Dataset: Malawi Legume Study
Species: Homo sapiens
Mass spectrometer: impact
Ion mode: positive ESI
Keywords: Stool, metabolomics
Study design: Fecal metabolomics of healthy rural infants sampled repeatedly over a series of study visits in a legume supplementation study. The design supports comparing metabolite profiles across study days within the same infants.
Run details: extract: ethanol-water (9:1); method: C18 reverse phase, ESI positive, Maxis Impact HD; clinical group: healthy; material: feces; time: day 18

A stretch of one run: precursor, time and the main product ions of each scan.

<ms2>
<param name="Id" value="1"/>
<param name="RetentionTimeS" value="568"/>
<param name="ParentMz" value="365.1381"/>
<Mz>365.1402 90.9749 226.9493 158.9650 363.1588 207.9812 82.9456 95.0833 176.9805 81.0696 346.1159 123.0409 240.0960 226.9089 307.2728 184.8937 240.8764 363.2295</Mz>
<relInt>1.000 0.218 0.179 0.171 0.126 0.087 0.084 0.084 0.084 0.071 0.061 0.058 0.058 0.055 0.055 0.053 0.053 0.053</relInt>
</ms2>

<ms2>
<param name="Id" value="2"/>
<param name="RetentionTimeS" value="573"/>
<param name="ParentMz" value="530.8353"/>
<Mz>226.9524 90.9760 158.9633 200.9488 406.9545 362.9189 511.3784 470.3492 177.0257 190.8710 229.2672 243.0908 266.1600 123.0370 318.8478 465.1998 108.9884 527.5267</Mz>
<relInt>1.000 0.380 0.238 0.129 0.104 0.101 0.084 0.078 0.076 0.076 0.076 0.076 0.076 0.073 0.071 0.071 0.068 0.068</relInt>
</ms2>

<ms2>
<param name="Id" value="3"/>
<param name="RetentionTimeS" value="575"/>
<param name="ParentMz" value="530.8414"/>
<Mz>226.9521 158.9633 90.9754 294.9377 512.7582 529.3141 319.0639 194.9603 382.9672 468.7361 436.9482 461.2185 498.4480 191.0048 224.0904 227.9661 232.9557 272.9470</Mz>
<relInt>1.000 0.236 0.122 0.055 0.055 0.053 0.052 0.048 0.046 0.046 0.045 0.045 0.045 0.043 0.043 0.041 0.041 0.041</relInt>
</ms2>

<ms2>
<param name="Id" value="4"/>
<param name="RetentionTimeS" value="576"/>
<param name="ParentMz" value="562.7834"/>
<Mz>226.9543 158.9639 90.9766 560.5273 560.3851 362.9269 559.5112 120.9877 283.2903 200.9509 190.9076 310.3084 561.2603 281.2937 82.9428 241.1586 560.8572 189.0183</Mz>
<relInt>1.000 0.753 0.656 0.632 0.295 0.236 0.222 0.205 0.163 0.142 0.132 0.132 0.132 0.115 0.111 0.111 0.108 0.097</relInt>
</ms2>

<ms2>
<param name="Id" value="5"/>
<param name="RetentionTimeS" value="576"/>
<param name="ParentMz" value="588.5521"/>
<Mz>588.5545 226.9496 320.8638 251.0100 90.9742 420.8846 352.9060 216.9247 522.9614 219.9150 252.8744 370.1318 352.7941 586.5516 228.9930 207.9565 81.0306 351.0024</Mz>
<relInt>1.000 0.442 0.269 0.256 0.243 0.237 0.224 0.218 0.218 0.212 0.212 0.212 0.205 0.199 0.179 0.173 0.167 0.167</relInt>
</ms2>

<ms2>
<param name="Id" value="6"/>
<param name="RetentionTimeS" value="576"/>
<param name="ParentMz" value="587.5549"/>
<Mz>587.5521 226.9454 90.9775 158.9665 190.9034 244.8489 352.9065 216.9220 284.9109 248.8477 584.5928 317.0398 333.2785 352.7897 420.7688 548.6126 286.8145 325.8931</Mz>
<relInt>1.000 0.261 0.199 0.146 0.143 0.137 0.130 0.106 0.106 0.093 0.090 0.087 0.087 0.084 0.084 0.081 0.078 0.075</relInt>
</ms2>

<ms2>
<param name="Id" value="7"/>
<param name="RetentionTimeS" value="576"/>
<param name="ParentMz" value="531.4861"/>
<Mz>531.4866 226.9517 158.9631 90.9755 227.9525 294.9331</Mz>
<relInt>1.000 0.736 0.218 0.152 0.070 0.035</relInt>
</ms2>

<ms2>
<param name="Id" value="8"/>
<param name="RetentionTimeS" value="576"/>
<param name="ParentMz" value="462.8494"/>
<Mz>226.9494 90.9751 158.9624 325.9633 226.8150 320.8658 198.9973 316.8433 440.9767 232.7942 396.9496 134.9843 135.0388 258.9598 270.9677 347.9347 120.9822 227.9473</Mz>
<relInt>1.000 0.689 0.482 0.090 0.079 0.079 0.070 0.068 0.068 0.063 0.063 0.054 0.054 0.054 0.054 0.054 0.052 0.052</relInt>
</ms2>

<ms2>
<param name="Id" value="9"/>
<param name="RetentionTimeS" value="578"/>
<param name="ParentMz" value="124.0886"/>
<Mz>124.0867 83.0601 105.9526</Mz>
<relInt>1.000 0.014 0.007</relInt>
</ms2>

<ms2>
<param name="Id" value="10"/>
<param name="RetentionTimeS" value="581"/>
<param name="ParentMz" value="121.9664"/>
<Mz>121.9660 94.0390</Mz>
<relInt>1.000 0.098</relInt>
</ms2>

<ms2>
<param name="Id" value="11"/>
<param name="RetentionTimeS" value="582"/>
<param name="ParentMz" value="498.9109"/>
<Mz>226.9512 90.9765 158.9646 496.3301 226.8990 227.9538 204.9937 262.9890 431.9272 216.9012 431.1290 285.8151 362.9155 140.0582 230.9815 317.8656 166.0461 326.8591</Mz>
<relInt>1.000 0.289 0.280 0.161 0.098 0.095 0.086 0.077 0.075 0.073 0.073 0.068 0.068 0.066 0.064 0.064 0.059 0.059</relInt>
</ms2>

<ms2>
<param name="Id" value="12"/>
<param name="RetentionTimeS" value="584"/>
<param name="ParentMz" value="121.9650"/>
<Mz>121.9665 108.0686 107.9406</Mz>
<relInt>1.000 0.068 0.051</relInt>
</ms2>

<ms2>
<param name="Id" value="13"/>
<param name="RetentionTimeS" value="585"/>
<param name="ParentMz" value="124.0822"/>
<Mz>83.0600 107.0579 80.0503</Mz>
<relInt>1.000 0.494 0.319</relInt>
</ms2>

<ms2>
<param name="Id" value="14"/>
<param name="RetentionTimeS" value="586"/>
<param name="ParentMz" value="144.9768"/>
<Mz>121.9652 131.9606</Mz>
<relInt>1.000 0.108</relInt>
</ms2>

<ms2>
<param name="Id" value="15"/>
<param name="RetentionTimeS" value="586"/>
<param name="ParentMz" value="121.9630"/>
<Mz>121.9654 98.9526</Mz>
<relInt>1.000 0.051</relInt>
</ms2>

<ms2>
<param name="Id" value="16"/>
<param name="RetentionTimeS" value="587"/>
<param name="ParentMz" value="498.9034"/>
<Mz>226.9493 90.9765 158.9627 184.8926 496.2692 294.9438 264.2597 226.9154 333.1397 458.9710 252.8777 164.9198 457.3174 195.0059 92.9807 101.0690 295.8851 328.9883</Mz>
<relInt>1.000 0.438 0.388 0.176 0.117 0.115 0.112 0.095 0.089 0.089 0.087 0.081 0.081 0.078 0.075 0.075 0.075 0.075</relInt>
</ms2>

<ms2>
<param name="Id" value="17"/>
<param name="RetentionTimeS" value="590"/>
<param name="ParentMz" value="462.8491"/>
<Mz>226.9515 158.9641 90.9758 190.9689 294.9402 241.0070</Mz>
<relInt>1.000 0.573 0.441 0.067 0.056 0.042</relInt>
</ms2>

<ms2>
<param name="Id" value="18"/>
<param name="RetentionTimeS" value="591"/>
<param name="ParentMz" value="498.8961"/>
<Mz>226.9507 158.9657 90.9763 496.8353 216.9238 184.8898 362.9022 190.9044 398.2352 496.7974 497.0445 172.1880 329.8809 80.9362 162.9028 437.8667 284.8055 185.8797</Mz>
<relInt>1.000 0.649 0.264 0.136 0.113 0.093 0.072 0.058 0.056 0.055 0.051 0.049 0.049 0.046 0.046 0.046 0.044 0.042</relInt>
</ms2>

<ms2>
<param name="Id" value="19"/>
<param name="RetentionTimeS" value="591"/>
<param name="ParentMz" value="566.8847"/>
<Mz>226.9506 158.9639 362.9254 430.9162 90.9752 328.8875 500.9993 564.3677 563.3746 159.9655 282.2762 310.3131 157.0981 435.1348 175.0345 293.8720 91.9807 125.0490</Mz>
<relInt>1.000 0.488 0.404 0.263 0.161 0.114 0.114 0.099 0.096 0.091 0.091 0.091 0.088 0.082 0.079 0.076 0.073 0.073</relInt>
</ms2>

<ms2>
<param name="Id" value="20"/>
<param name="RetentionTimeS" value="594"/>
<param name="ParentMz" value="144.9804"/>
<Mz>121.9658 144.9817 131.9621 123.9658 122.9687</Mz>
<relInt>1.000 0.353 0.107 0.050 0.046</relInt>
</ms2>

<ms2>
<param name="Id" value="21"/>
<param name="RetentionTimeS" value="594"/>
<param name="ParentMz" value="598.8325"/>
<Mz>226.9517 158.9651 362.9298 90.9769 430.9193 294.9410 504.9301 263.9581 595.3842 128.9547 295.9196 531.9500 227.9606 531.3826 276.9318 557.9883 336.9359 216.9328</Mz>
<relInt>1.000 0.934 0.638 0.548 0.311 0.237 0.111 0.102 0.102 0.096 0.096 0.096 0.093 0.093 0.090 0.090 0.087 0.078</relInt>
</ms2>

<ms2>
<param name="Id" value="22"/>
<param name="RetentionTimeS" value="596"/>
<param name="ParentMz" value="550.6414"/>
<Mz>298.3509 299.3567 158.9618 216.9229 82.9438 534.5410 548.3712 226.9482 246.1111 416.0734 504.9460 378.4143 74.9257 368.9085 385.0726 547.7538 298.8605 441.7050</Mz>
<relInt>1.000 0.667 0.513 0.461 0.291 0.291 0.291 0.282 0.282 0.274 0.265 0.248 0.239 0.239 0.239 0.231 0.205 0.197</relInt>
</ms2>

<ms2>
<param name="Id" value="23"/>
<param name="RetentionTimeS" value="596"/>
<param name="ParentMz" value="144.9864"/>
<Mz>121.9659 131.9616</Mz>
<relInt>1.000 0.117</relInt>
</ms2>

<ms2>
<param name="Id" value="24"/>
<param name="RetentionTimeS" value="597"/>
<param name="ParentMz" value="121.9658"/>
<Mz>121.9653 105.0708 120.0545 107.0732</Mz>
<relInt>1.000 0.040 0.037 0.029</relInt>
</ms2>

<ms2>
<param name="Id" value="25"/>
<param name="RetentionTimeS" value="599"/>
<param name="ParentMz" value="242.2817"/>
<Mz>242.2848 107.9648 175.9569 110.0714 85.0981 173.0126 124.0842 160.0836 162.1020 90.9729 196.0227 226.1217 226.2108</Mz>
<relInt>1.000 0.133 0.083 0.044 0.041 0.041 0.035 0.032 0.032 0.030 0.030 0.030 0.029</relInt>
</ms2>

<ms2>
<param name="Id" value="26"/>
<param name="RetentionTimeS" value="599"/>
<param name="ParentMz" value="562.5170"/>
<Mz>562.5143 226.9527 559.5239 158.9636 560.5251 560.3843 90.9754 559.3910 322.9712 310.3019 499.3105 207.1217 222.9783 268.9981 362.9223 270.9236 446.9991 358.9561</Mz>
<relInt>1.000 0.618 0.523 0.508 0.219 0.156 0.119 0.105 0.095 0.092 0.075 0.071 0.071 0.071 0.071 0.068 0.068 0.066</relInt>
</ms2>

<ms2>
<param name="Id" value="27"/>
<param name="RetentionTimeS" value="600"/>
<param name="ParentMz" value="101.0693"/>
<Mz>101.0702 100.0737 100.1130 101.0255</Mz>
<relInt>1.000 0.153 0.122 0.047</relInt>
</ms2>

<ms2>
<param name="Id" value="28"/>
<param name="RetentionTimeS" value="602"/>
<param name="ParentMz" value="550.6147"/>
<Mz>298.3473 90.9770 243.9393 299.3490 241.9731 482.5214 80.9443 296.3364 120.9858 420.8182 483.0041 238.1525 283.1661 416.3723 221.1087 478.8360 530.3356 295.1563</Mz>
<relInt>1.000 0.200 0.168 0.157 0.139 0.129 0.107 0.104 0.100 0.100 0.096 0.093 0.093 0.093 0.089 0.089 0.089 0.086</relInt>
</ms2>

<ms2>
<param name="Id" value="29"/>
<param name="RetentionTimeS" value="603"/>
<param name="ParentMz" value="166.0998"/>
<Mz>124.0869 166.1022 107.0620 149.0832 120.8538 125.0843 84.0474</Mz>
<relInt>1.000 0.743 0.180 0.104 0.092 0.068 0.056</relInt>
</ms2>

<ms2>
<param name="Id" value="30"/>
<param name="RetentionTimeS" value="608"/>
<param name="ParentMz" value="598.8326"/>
<Mz>226.9518 158.9635 362.9297 90.9757 430.9135 294.9350 256.9579 355.2108 227.9533 295.9506 373.0390 169.8923 462.8257 532.8680 329.0342 396.7728 122.9835 258.9106</Mz>
<relInt>1.000 0.593 0.422 0.382 0.199 0.174 0.117 0.111 0.094 0.094 0.094 0.083 0.083 0.083 0.080 0.080 0.074 0.074</relInt>
</ms2>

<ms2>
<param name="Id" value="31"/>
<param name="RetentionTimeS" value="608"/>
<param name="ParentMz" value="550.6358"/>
<Mz>550.6306 298.3424 243.9428 299.3536 416.9914 500.8290 258.9493 365.0244 107.9693 180.0177 504.9552 90.9734 548.7590 226.9276 226.9481 490.0191 348.9932 373.0612</Mz>
<relInt>1.000 0.077 0.026 0.024 0.020 0.019 0.018 0.018 0.017 0.017 0.016 0.015 0.015 0.014 0.014 0.014 0.013 0.013</relInt>
</ms2>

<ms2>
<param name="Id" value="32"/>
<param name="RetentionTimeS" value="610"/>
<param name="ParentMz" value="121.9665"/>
<Mz>121.9649 122.0817 120.9859 122.0422 122.0602</Mz>
<relInt>1.000 0.121 0.072 0.064 0.048</relInt>
</ms2>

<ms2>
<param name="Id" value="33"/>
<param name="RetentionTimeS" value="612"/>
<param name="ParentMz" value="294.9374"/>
<Mz>90.9760 158.9641 226.9502</Mz>
<relInt>1.000 0.708 0.583</relInt>
</ms2>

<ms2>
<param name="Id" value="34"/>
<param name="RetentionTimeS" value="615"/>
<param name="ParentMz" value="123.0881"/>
<Mz>123.0901 80.0459 107.0622</Mz>
<relInt>1.000 0.067 0.048</relInt>
</ms2>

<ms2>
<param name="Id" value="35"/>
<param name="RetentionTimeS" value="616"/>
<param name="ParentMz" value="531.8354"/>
<Mz>226.9523 158.9647 90.9765 227.9571 159.9661 398.0138</Mz>
<relInt>1.000 0.213 0.170 0.079 0.049 0.049</relInt>
</ms2>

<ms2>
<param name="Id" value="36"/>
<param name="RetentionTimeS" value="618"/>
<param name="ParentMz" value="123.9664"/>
<Mz>83.0599 109.8704 107.0608</Mz>
<relInt>1.000 0.500 0.409</relInt>
</ms2>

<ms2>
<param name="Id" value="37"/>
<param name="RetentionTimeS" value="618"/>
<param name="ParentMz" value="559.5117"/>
<Mz>559.5187 226.9492 158.9634 352.9021 200.9584 90.9724 441.0330 557.4890 195.9687 218.9189 135.0200 469.3103 82.9446 174.9499 321.0686 353.9250 380.9240 390.9563</Mz>
<relInt>1.000 0.315 0.140 0.128 0.075 0.066 0.053 0.053 0.051 0.051 0.049 0.046 0.044 0.043 0.041 0.041 0.041 0.041</relInt>
</ms2>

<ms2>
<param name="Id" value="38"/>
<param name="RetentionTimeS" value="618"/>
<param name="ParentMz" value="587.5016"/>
<Mz>587.5030 90.9755 158.9465 184.9791 216.9144 226.9539 158.9658 286.0719 204.0599 313.1402 184.8888 163.0006 256.9825 120.9925 516.2969 292.8763 403.9292 226.9161</Mz>
<relInt>1.000 0.453 0.376 0.359 0.350 0.342 0.291 0.291 0.273 0.265 0.256 0.239 0.239 0.231 0.231 0.222 0.222 0.214</relInt>
</ms2>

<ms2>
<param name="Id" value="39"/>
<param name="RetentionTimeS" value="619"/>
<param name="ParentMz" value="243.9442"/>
<Mz>242.2837 107.9685 242.2576 90.9747 124.0903 170.9996 214.1337 159.0248</Mz>
<relInt>1.000 0.225 0.114 0.109 0.102 0.066 0.045 0.043</relInt>
</ms2>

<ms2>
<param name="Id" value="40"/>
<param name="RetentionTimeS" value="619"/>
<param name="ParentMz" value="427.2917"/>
<Mz>226.9531 90.9762 158.9632 427.2958 425.1776 293.0366 425.2506 237.1116 383.3014 315.1085 133.9911 425.3858 159.9705 386.9675 424.4925 358.9602 308.1325 125.0900</Mz>
<relInt>1.000 0.581 0.405 0.242 0.185 0.106 0.094 0.084 0.082 0.079 0.070 0.067 0.065 0.062 0.058 0.055 0.053 0.050</relInt>
</ms2>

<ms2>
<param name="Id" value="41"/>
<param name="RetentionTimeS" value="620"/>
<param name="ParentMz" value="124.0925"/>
<Mz>83.0582 84.0416</Mz>
<relInt>1.000 0.239</relInt>
</ms2>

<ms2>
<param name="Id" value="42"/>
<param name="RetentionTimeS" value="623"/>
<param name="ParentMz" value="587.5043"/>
<Mz>587.5075 80.9469 280.2595 226.9497 297.1330 395.0412 585.4295 352.8923 585.5880 584.4437 283.2720 252.8764 455.0293 553.3547 188.0338 391.0723 174.9531 245.1081</Mz>
<relInt>1.000 0.141 0.135 0.120 0.117 0.117 0.117 0.114 0.097 0.094 0.085 0.082 0.082 0.082 0.076 0.076 0.073 0.073</relInt>
</ms2>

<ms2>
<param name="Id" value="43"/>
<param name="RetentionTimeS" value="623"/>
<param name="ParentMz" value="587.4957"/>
<Mz>587.4963 226.9547 333.9565 158.9641 584.7031 148.9792 388.8623 90.9762 383.1040 319.0480 112.9935 380.9419 567.5656 101.0721 386.9605 386.9864 521.3799 531.1562</Mz>
<relInt>1.000 0.234 0.110 0.104 0.101 0.085 0.082 0.076 0.076 0.073 0.070 0.070 0.070 0.068 0.068 0.068 0.068 0.068</relInt>
</ms2>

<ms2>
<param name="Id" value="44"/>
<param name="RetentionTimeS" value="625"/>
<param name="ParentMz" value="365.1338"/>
<Mz>90.9750 226.9518 158.9645 365.1321 230.9933 91.9793 87.0458 363.2145 108.9908 111.1067 226.8954 300.1978</Mz>
<relInt>1.000 0.687 0.580 0.216 0.100 0.083 0.061 0.054 0.052 0.045 0.045 0.040</relInt>
</ms2>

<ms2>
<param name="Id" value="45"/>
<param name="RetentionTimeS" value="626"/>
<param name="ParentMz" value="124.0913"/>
<Mz>83.0510 105.9537</Mz>
<relInt>1.000 0.606</relInt>
</ms2>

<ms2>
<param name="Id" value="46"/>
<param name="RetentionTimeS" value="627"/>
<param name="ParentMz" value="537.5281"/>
<Mz>282.2803 537.5347 283.2843 281.2920 299.3045 158.9638 200.9543 336.9237 226.9535 284.2811 254.2466</Mz>
<relInt>1.000 0.920 0.284 0.244 0.208 0.078 0.076 0.069 0.064 0.055 0.042</relInt>
</ms2>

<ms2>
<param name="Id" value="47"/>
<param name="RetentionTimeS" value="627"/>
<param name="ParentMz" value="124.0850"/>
<Mz>124.0866 116.9705</Mz>
<relInt>1.000 0.010</relInt>
</ms2>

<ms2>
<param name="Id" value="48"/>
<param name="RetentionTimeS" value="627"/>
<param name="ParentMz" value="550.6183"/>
<Mz>298.3506 226.9521 299.3574 216.9312 345.2337 211.0452 547.3674 158.9591 316.9236 354.9777 317.1764 345.2837 473.9732 228.9499 230.9822 268.9691 289.1452 312.0371</Mz>
<relInt>1.000 0.194 0.194 0.186 0.158 0.151 0.143 0.118 0.118 0.115 0.108 0.108 0.108 0.104 0.100 0.097 0.097 0.093</relInt>
</ms2>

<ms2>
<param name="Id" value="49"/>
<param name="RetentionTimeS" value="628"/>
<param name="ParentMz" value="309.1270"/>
<Mz>309.1309 158.9596 240.9717 90.9753 175.0194 131.0021 263.9585 251.1248 184.8879 244.0327 127.0900 136.0721 237.0957</Mz>
<relInt>1.000 0.107 0.107 0.093 0.093 0.076 0.071 0.068 0.066 0.057 0.055 0.055 0.052</relInt>
</ms2>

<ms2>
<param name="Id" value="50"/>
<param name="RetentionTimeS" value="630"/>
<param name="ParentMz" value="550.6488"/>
<Mz>298.3485 226.9457 346.9763 548.3766 158.9686 298.3237 90.9750 104.8633 107.9610 195.9825 298.9856 344.2205 523.5494 190.0423 299.3525 198.9550 436.9577 447.0983</Mz>
<relInt>1.000 0.685 0.426 0.389 0.380 0.352 0.333 0.315 0.306 0.306 0.296 0.287 0.287 0.259 0.250 0.241 0.241 0.232</relInt>
</ms2>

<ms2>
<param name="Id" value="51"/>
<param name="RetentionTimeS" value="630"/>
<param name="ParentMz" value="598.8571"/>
<Mz>226.9474 158.9644 362.9267 294.9377 430.9008 504.9206 256.9786 90.9744 432.9408 596.5844 464.9125 263.9551 362.8911 228.9483 462.9666 435.1724 465.1487 227.9589</Mz>
<relInt>1.000 0.396 0.360 0.212 0.160 0.133 0.128 0.123 0.116 0.116 0.101 0.094 0.089 0.086 0.074 0.071 0.071 0.069</relInt>
</ms2>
